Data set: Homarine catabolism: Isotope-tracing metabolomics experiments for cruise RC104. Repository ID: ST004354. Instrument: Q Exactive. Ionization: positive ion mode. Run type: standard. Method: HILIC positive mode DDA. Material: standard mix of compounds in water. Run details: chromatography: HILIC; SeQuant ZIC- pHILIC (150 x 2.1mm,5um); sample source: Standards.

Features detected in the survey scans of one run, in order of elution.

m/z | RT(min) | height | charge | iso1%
222.953 | 10.50 | 9.9e3 | - | -
213.094 | 10.50 | 8.7e3 | - | -
120.048 | 10.52 | 2.3e4 | - | -
162.128 | 10.52 | 1.6e4 | - | -
185.026 | 10.52 | 1.2e4 | - | -
182.165 | 10.52 | 1.1e4 | - | -
134.096 | 10.52 | 1.0e4 | - | -
384.358 | 10.52 | 9.5e3 | - | -
183.034 | 10.52 | 7.8e3 | - | -
240.986 | 10.52 | 7.4e3 | - | -
215.089 | 10.54 | 2.0e4 | - | -
104.037 | 10.54 | 1.5e4 | - | -
97.040 | 10.54 | 1.1e4 | - | -
261.143 | 10.54 | 9.2e3 | - | -
140.126 | 10.54 | 8.2e3 | - | -
418.952 | 10.54 | 7.9e3 | - | -
168.069 | 10.54 | 6.0e3 | - | -
179.054 | 10.57 | 1.1e4 | - | -
149.014 | 10.57 | 1.1e4 | - | -
212.938 | 10.57 | 8.1e3 | - | -
198.017 | 10.57 | 5.8e3 | - | -
289.176 | 10.59 | 1.1e4 | - | -
175.123 | 10.59 | 1.0e4 | - | -
324.217 | 10.59 | 1.0e4 | - | -
178.963 | 10.59 | 9.7e3 | - | -
75.094 | 10.59 | 7.5e3 | - | -
180.109 | 10.61 | 2.3e4 | - | -
252.144 | 10.61 | 1.6e4 | - | -
151.008 | 10.61 | 1.5e4 | - | -
165.147 | 10.61 | 1.2e4 | - | -
197.972 | 10.61 | 1.1e4 | - | -
172.152 | 10.61 | 8.2e3 | - | -
93.022 | 10.61 | 7.3e3 | - | -
94.053 | 10.61 | 6.3e3 | - | -
73.077 | 10.63 | 2.5e4 | - | -
184.029 | 10.63 | 1.8e4 | - | -
153.049 | 10.63 | 1.6e4 | - | -
121.973 | 10.63 | 1.0e4 | - | -
82.053 | 10.63 | 1.0e4 | - | -
286.212 | 10.63 | 9.7e3 | - | -
196.975 | 10.63 | 9.3e3 | - | -
336.326 | 10.63 | 8.9e3 | - | -
115.557 | 10.63 | 8.2e3 | - | -
166.073 | 10.63 | 7.3e3 | - | -
371.042 | 10.63 | 6.9e3 | - | -
270.148 | 10.65 | 2.0e4 | - | -
142.123 | 10.65 | 1.0e4 | - | -
242.020 | 10.65 | 9.9e3 | - | -
247.054 | 10.68 | 2.2e4 | - | -
150.945 | 10.68 | 2.0e4 | - | -
266.098 | 10.68 | 1.7e4 | - | -
267.030 | 10.68 | 1.1e4 | - | -
306.078 | 10.68 | 9.3e3 | - | -
185.092 | 10.68 | 7.4e3 | - | -
262.060 | 10.70 | 2.5e4 | - | -
225.072 | 10.70 | 2.3e4 | - | -
210.055 | 10.70 | 1.5e4 | - | -
241.049 | 10.70 | 1.5e4 | - | -
302.040 | 10.70 | 1.5e4 | - | -
247.083 | 10.70 | 1.4e4 | - | -
438.997 | 10.70 | 1.0e4 | - | -
141.005 | 10.70 | 8.8e3 | - | -
183.034 | 10.70 | 7.6e3 | - | -
228.144 | 10.70 | 7.4e3 | - | -
133.063 | 10.72 | 1.2e4 | - | -
140.082 | 10.72 | 1.1e4 | - | -
261.026 | 10.72 | 1.0e4 | - | -
246.020 | 10.72 | 9.8e3 | - | -
158.154 | 10.72 | 9.8e3 | - | -
192.009 | 10.72 | 9.4e3 | - | -
542.940 | 10.72 | 9.2e3 | - | -
134.096 | 10.72 | 9.0e3 | - | -
197.129 | 10.72 | 7.7e3 | - | -
93.034 | 10.72 | 7.5e3 | - | -
223.021 | 10.74 | 1.9e4 | - | -
252.068 | 10.74 | 1.8e4 | - | -
391.112 | 10.74 | 1.7e4 | - | -
243.082 | 10.74 | 1.7e4 | - | -
268.045 | 10.74 | 1.4e4 | - | -
439.994 | 10.74 | 1.2e4 | - | -
73.078 | 10.74 | 8.2e3 | - | -
322.056 | 10.74 | 8.0e3 | - | -
285.028 | 10.74 | 7.2e3 | - | -
195.122 | 10.74 | 7.1e3 | - | -
77.039 | 10.74 | 6.8e3 | - | -
164.083 | 10.76 | 1.9e4 | - | -
235.104 | 10.76 | 1.2e4 | - | -
466.055 | 10.76 | 1.1e4 | - | -
251.034 | 10.76 | 1.1e4 | - | -
195.078 | 10.76 | 9.3e3 | - | -
141.113 | 10.76 | 9.3e3 | - | -
179.162 | 10.76 | 7.9e3 | - | -
98.985 | 10.76 | 7.5e3 | - | -
193.043 | 10.78 | 1.6e4 | - | -
347.052 | 10.78 | 1.1e4 | - | -
555.021 | 10.78 | 8.6e3 | - | -
117.102 | 10.78 | 8.2e3 | - | -
336.326 | 10.78 | 7.0e3 | - | -
115.557 | 10.81 | 1.4e4 | - | -
134.076 | 10.81 | 1.3e4 | - | -
